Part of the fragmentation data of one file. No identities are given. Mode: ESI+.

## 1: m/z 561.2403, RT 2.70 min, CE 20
strong (>30%): 561.2420 252.1092 380.1680
medium (5-30%): 344.0539 424.1825 110.0713 362.1580 243.1090 310.1409 543.2266 544.2148 407.1548 90.1265
weak (<5%): 398.1748 532.6394 114.1445 234.0375 346.7463 381.9023 50.9952

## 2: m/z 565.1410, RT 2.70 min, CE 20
strong (>30%): 380.1317
medium (5-30%): 565.1406
weak (<5%): 315.3873 176.8201 472.6983 278.0161 78.0991 308.6684 88.0048 176.9556 453.7749 333.7734

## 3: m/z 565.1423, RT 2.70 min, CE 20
strong (>30%): 380.1317
medium (5-30%): 565.1412
weak (<5%): 478.1091 441.7076 473.7212 204.0865 201.1657 492.0483 224.1599 98.9545 461.1641 366.1351 348.9352 415.4898 449.1619

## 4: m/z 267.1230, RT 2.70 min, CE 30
strong (>30%): 86.0954 70.0640
medium (5-30%): 167.0809 87.0542 132.1011 69.0687
weak (<5%): 87.0987 139.0858 216.0799 115.0857 84.9587 166.0856 199.0532 177.0065 257.0190 248.1759 58.0639 179.0643 220.9058 220.9966 191.0480 71.0674 158.9957 122.0261

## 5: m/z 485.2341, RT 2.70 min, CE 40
strong (>30%): 254.1116
medium (5-30%): 166.0955 237.0853 217.0641 243.0430 242.0590 211.1061 228.1196 110.0714
weak (<5%): 212.1011 84.0810 199.0531 156.0773 114.0662 246.1306 260.0696 244.0972 64.0870 361.1624 224.8357 167.0791 340.2053 349.1032 258.1501 151.0845 257.8463

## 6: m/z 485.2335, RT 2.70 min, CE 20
strong (>30%): 254.1113
weak (<5%): 242.0587 286.0486

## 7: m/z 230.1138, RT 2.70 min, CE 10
strong (>30%): 230.1138
weak (<5%): 202.0099

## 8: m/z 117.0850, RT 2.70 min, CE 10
strong (>30%): 117.0851
weak (<5%): 98.9868

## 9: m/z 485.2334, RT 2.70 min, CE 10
strong (>30%): 254.1112
weak (<5%): 286.0487 457.1385

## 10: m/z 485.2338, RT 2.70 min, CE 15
strong (>30%): 254.1113
weak (<5%): 286.0488

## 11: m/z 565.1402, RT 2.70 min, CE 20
strong (>30%): 380.1311
medium (5-30%): 565.1400
weak (<5%): 478.1082

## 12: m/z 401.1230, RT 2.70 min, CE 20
strong (>30%): 355.1177 329.0656
medium (5-30%): 274.0597 401.1239 256.0494 355.0819 347.0761 383.1128 329.0292
weak (<5%): 267.0649 358.1721 228.0542 202.0018 292.0707 114.0660 246.0271 244.0593 373.0517 311.0548

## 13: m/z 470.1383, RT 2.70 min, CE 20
strong (>30%): 470.1384
weak (<5%): 358.1110

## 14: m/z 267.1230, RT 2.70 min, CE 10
strong (>30%): 267.1229 244.1201 86.0954
medium (5-30%): 132.1011 245.1131 223.1004
weak (<5%): 258.1177 226.0022 244.0128 87.0988 220.9967 214.0855 202.0672 202.9861 243.9220 236.1086 221.1174 223.9641

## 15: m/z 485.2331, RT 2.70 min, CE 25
strong (>30%): 254.1110
medium (5-30%): 242.0585
weak (<5%): 237.0845 286.0486

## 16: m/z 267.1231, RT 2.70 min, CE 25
strong (>30%): 86.0955 70.0641
medium (5-30%): 167.0810 87.0543 132.1012
weak (<5%): 87.0988 257.0194 191.0827 220.9967 84.9587 69.0688 216.0799 115.0858 179.0645 200.0881 202.9860 139.0859 248.1761 220.9060 166.0857

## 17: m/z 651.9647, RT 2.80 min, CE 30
strong (>30%): 415.9860 432.9888 261.0865 406.0017 74.0593
medium (5-30%): 388.9626 279.0971 370.9520 288.0736 359.9360 414.9782 433.9927 416.9894 342.9333 397.9753 262.0901
weak (<5%): 315.9097 407.0047 560.9015 387.9911 332.9493 396.9677 261.0531 206.0443 297.1079 313.9541 305.0766 386.9833

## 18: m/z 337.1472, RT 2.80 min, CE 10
strong (>30%): 337.1469
weak (<5%): 204.0179 205.0609 301.0493 221.1172 232.9922 294.9867 295.9853 277.0765 273.0525 113.9789 319.0590 318.9928 203.0191 283.0689 71.9768 253.2578

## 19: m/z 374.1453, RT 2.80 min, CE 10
strong (>30%): 374.1450
weak (<5%): 242.0771 315.0252 144.0653 231.9936 198.0765 275.9992 196.0968 289.8169 355.9808 223.8348 249.9239 101.9728 82.9668 181.0206 293.9956 201.0689 131.9125 299.0638 301.3568 86.9572 286.0876 161.0501 69.9973 215.0157 67.9521

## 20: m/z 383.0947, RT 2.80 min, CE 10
strong (>30%): 383.0947
medium (5-30%): 207.0622
weak (<5%): 199.0206 323.1055 367.0953

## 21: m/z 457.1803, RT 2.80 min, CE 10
strong (>30%): 240.0846
medium (5-30%): 429.1009
weak (<5%): 222.0742 412.9531 429.5228 246.0714 167.0549 316.6832 225.0188 111.1221 337.2937 76.1104 73.0694

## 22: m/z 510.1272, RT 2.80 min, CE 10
strong (>30%): 242.0459 291.0700
medium (5-30%): 510.1299 152.0315
weak (<5%): 335.1262 451.6812 422.2629 256.7569 487.2058 409.7898 92.9830 245.7609 66.9043

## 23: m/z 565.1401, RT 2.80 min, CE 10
strong (>30%): 565.1401 380.1314
medium (5-30%): 204.0869
weak (<5%): 222.0792 231.0262 114.8917 505.4880 216.9552 446.7449 389.8149 183.1183 266.0193 430.4556

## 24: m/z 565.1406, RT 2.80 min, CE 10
strong (>30%): 565.1393 380.1306
medium (5-30%): 178.2282
weak (<5%): 204.0861 288.2240 308.3445 362.7966 318.3682 493.0813 525.7793 275.7879 213.9555 50.9837 534.6345 139.1581 104.0465 131.1394 60.0358

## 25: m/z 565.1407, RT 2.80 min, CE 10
strong (>30%): 565.1404
medium (5-30%): 380.1310 204.0863
weak (<5%): 240.0186 389.0633 307.9095 266.0905 100.8977 262.8795 315.0942 144.1774 74.9209 164.8794 270.1678 320.1889 138.8592 326.2854 114.8590 438.9886 251.0612 127.9584 154.0187

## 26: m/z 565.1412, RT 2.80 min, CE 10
strong (>30%): 565.1419
medium (5-30%): 380.1315 204.0871 485.0694 346.0552 431.9857 242.0458
weak (<5%): 398.1489 463.7304 148.8837 145.1665 368.4473 354.8012 455.5135 143.9299 69.9249

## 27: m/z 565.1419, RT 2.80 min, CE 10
strong (>30%): 565.1405 380.1317
medium (5-30%): 204.0868
weak (<5%): 353.3019 139.0250 158.0817 556.3032 134.8408 177.9984 379.2618 444.5401 77.0897 349.6664 263.9938 75.0625 156.7992 130.9215

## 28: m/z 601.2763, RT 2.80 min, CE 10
strong (>30%): 601.2753
medium (5-30%): 294.8992 511.5966 533.5446 539.6381
weak (<5%): 71.9904 95.9557 331.3133 397.1196 110.0078 178.2067 205.9127 242.0457 352.4154 352.4363 58.9986

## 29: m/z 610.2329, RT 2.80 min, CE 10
strong (>30%): 610.2327
medium (5-30%): 448.1574
weak (<5%): 204.0867 366.1394 183.1660 411.1471 96.9228 76.0302 317.8890 343.3104 82.0848 113.0012 346.1300 356.0035 132.0688 264.1786

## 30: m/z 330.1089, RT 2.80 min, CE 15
strong (>30%): 288.0870 270.0764 208.0278
medium (5-30%): 244.0972 330.1079 226.0865 284.0534 284.1244
weak (<5%): 312.0755 288.0394 154.0500 262.1076 72.0808 270.0281 284.0257 277.0494 266.1130 202.0392

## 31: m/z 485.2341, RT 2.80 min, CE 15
strong (>30%): 254.1115
medium (5-30%): 485.2385 286.0496
weak (<5%): 242.0590 80.9120 203.8140 467.9195 275.8271 304.0607 82.9720 171.1929 86.1225 297.7559 288.3615 309.0750 460.8208

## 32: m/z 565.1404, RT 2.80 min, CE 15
strong (>30%): 380.1310 565.1407
medium (5-30%): 204.0867 389.0627
weak (<5%): 478.1087 197.8919 448.0729 335.0256 424.0849 127.8624 97.9154 426.1751 463.2926 312.2531 58.9062 420.8701 321.7788 412.3072 134.9163 128.9553

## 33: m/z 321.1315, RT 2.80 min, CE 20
strong (>30%): 321.1314
medium (5-30%): 217.0259 192.0305
weak (<5%): 174.0200 275.1371 218.0431 275.0195 98.9843 303.0708 303.9536 205.0162 150.0589 260.9583 259.0617 304.1175 68.0818 247.0256 180.0405 257.1906 255.0182 82.0456 182.9979 188.0337 69.9831 81.8854

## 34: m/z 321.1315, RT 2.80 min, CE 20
strong (>30%): 321.1317
medium (5-30%): 217.0259
weak (<5%): 275.1371 178.2267 228.0549 183.0473 277.0948 98.9844 192.0312 279.0213 303.1324 250.8634 65.0366 250.0409 271.0708 57.9541 71.9423 155.1514 207.0155 207.9735 153.8859

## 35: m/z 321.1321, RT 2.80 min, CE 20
strong (>30%): 321.1314
medium (5-30%): 217.0263 98.9843 228.0550 277.0958 275.0208
weak (<5%): 303.2314 183.0474 278.8980 247.0255 233.0701 79.8765 279.0207 157.8387 149.1334 259.7171 260.0056 303.1956 160.0678 59.0618 158.8201 198.9814 263.7151 318.7082 275.2378 304.1173 61.0398 140.0755 169.1393

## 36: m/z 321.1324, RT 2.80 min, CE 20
strong (>30%): 321.1315
medium (5-30%): 217.0260 298.0088
weak (<5%): 192.0308 178.2254 259.0605 275.0214 279.0206 183.0468 218.0436 174.0206 145.0497 222.1849 250.8547 278.8979 231.8349 61.0815 66.9858 80.0136 118.9333

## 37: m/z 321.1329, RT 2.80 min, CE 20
strong (>30%): 321.1319
medium (5-30%): 217.0260
weak (<5%): 275.0847 183.0470 228.0553 145.0496 98.9843 148.1799 53.9381 136.1267 147.9904 138.0521 226.1769 248.2432 67.8889 61.0722

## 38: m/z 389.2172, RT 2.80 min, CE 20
strong (>30%): 389.2151
medium (5-30%): 290.1465 274.1877
weak (<5%): 372.1880 329.1042 345.2758 177.0550 329.9602 191.8264 115.9926 190.9055 195.0659 181.9753 112.0034 370.4240 272.1342 75.9620 334.7927 352.2614

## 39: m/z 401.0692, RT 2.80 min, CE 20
strong (>30%): 267.0654 200.0231
medium (5-30%): 285.0758 311.0550 218.0337 232.0316 401.0705 182.0124 341.0652
weak (<5%): 214.0213 241.0861 334.0259

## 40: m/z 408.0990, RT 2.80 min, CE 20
strong (>30%): 318.0862
medium (5-30%): 207.0542 189.0434 408.0960 274.0965
weak (<5%): 205.0160 279.0955 279.0578 187.0276 178.2270 257.1128 348.0086 205.0378

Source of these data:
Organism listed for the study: Homo sapiens
Dataset: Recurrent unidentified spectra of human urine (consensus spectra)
